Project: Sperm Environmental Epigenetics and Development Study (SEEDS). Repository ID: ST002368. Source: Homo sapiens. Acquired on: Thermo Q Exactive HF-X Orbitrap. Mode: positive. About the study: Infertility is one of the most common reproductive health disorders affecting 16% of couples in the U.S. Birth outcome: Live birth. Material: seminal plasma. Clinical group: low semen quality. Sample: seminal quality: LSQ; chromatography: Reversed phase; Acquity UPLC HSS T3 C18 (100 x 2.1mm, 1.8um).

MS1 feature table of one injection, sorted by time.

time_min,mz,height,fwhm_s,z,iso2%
6.30,865.6835,2.3e6,6,-,-
6.30,577.4579,1.6e6,6,3,-
6.33,577.8998,8.6e6,5,-,-
6.33,605.3052,5.9e6,8,-,-
6.33,722.1230,5.4e6,5,-,-
6.33,578.1002,5.0e6,5,-,-
6.33,261.2248,1.6e6,8,-,-
6.36,778.3955,2.0e7,8,-,-
6.36,540.2943,7.1e6,9,-,-
6.36,540.0435,7.0e6,6,2,-
6.36,719.7225,2.2e6,11,3,-
6.36,540.7955,1.8e6,11,-,-
6.36,135.0441,1.1e6,19,-,-
6.38,489.8723,1.9e7,5,-,-
6.38,490.2735,1.9e7,5,-,-
6.38,865.4303,3.6e6,5,2,-
6.41,694.3452,2.0e7,5,-,-
6.41,694.5457,1.7e7,5,-,-
6.41,694.7463,1.2e7,5,-,-
6.41,867.4296,6.4e6,5,-,-
6.41,511.7835,2.8e6,9,-,-
6.41,511.5328,2.6e6,9,-,-
6.41,712.7727,1.7e6,9,-,-
6.41,209.0785,1.3e6,11,-,-
6.43,342.1714,2.4e7,8,2,-
6.43,511.7394,1.2e7,8,-,-
6.43,511.4886,1.1e7,6,2,-
6.43,681.6492,4.2e6,6,3,-
6.43,201.1234,1.6e6,12,-,-
6.46,171.0992,3.3e6,19,-,-
6.46,592.7091,9.9e5,11,-,-
6.49,650.3295,2.3e7,5,3,-
6.49,547.5366,1.7e7,5,-,-
6.49,547.7874,1.0e7,5,-,-
6.51,611.3055,3.3e6,5,-,-
6.54,710.1543,4.8e6,6,1,-
6.54,710.3549,3.9e6,6,-,-
6.54,710.5552,2.7e6,8,-,-
6.54,709.9536,2.2e6,6,-,-
6.54,887.6926,1.4e6,6,-,-
6.54,591.9629,1.2e6,6,-,-
6.54,887.4412,9.4e5,9,2,-
6.56,776.3968,1.8e7,6,-,-
6.56,621.3187,1.4e7,6,-,-
6.56,621.5189,1.1e7,6,-,-
6.56,776.1467,1.1e7,6,2,-
6.56,134.9965,9.6e6,20,-,-
6.56,776.8981,8.2e6,6,-,-
6.56,621.7193,6.8e6,6,-,-
6.56,621.9195,2.8e6,5,-,-
6.56,712.9707,1.8e6,27,-,-
6.56,592.1288,1.2e6,12,-,-
6.56,594.3105,1.0e6,14,-,-
6.56,594.1435,9.3e5,19,3,-
6.59,698.3542,4.5e6,8,-,-
6.59,698.5546,3.9e6,8,-,-
6.59,698.7550,2.6e6,6,-,-
6.59,872.9417,2.0e6,9,-,-
6.59,698.1535,2.0e6,8,-,-
6.59,872.6909,1.5e6,9,2,-
6.59,363.7163,1.4e6,6,-,-
6.62,139.0730,1.5e7,29,-,-
6.62,568.2518,7.8e6,6,-,-
6.62,535.2831,7.0e6,8,-,-
6.62,891.4673,2.8e6,5,-,-
6.62,713.1705,1.8e6,22,-,-
6.62,578.0969,1.2e6,11,-,-
6.64,166.9849,8.4e6,51,1,-
6.64,569.2946,3.8e6,5,-,-
6.64,723.7538,2.8e6,6,-,-
6.64,723.9543,2.7e6,8,-,-
6.64,694.7427,2.4e6,6,-,-
6.64,165.0887,2.3e6,11,-,-
6.64,868.1771,2.3e6,6,-,-
6.64,713.3707,1.8e6,19,-,-
6.64,867.6758,1.3e6,6,-,-
6.64,713.5716,1.1e6,17,-,-
6.64,718.6089,9.8e5,9,-,-
6.67,173.0289,1.9e7,50,-,-
6.67,655.9786,1.6e7,6,3,-
6.67,132.9583,1.2e7,14,1,-
6.67,577.6167,4.1e6,5,3,-
6.67,694.5421,2.4e6,6,-,-
6.67,867.9263,2.1e6,6,-,-
6.67,710.7521,1.8e6,8,-,-
6.67,710.9528,1.3e6,16,-,-
6.67,694.3421,1.2e6,6,-,-
6.67,904.1902,1.1e6,6,-,-
6.69,683.6016,2.1e7,5,-,-
6.69,683.3509,1.5e7,5,2,-
6.69,547.0828,8.9e6,5,-,-
6.69,684.1027,8.4e6,11,-,-
6.69,547.2833,5.9e6,11,-,-
6.69,380.5412,3.4e6,11,-,-
6.69,776.1363,1.2e6,8,-,-
6.69,122.9750,1.0e6,19,-,-
6.72,163.9767,1.7e7,184,-,-
6.72,550.0329,3.0e6,6,-,-
6.72,621.1103,2.1e6,9,1,-
6.72,550.2836,1.7e6,6,-,-
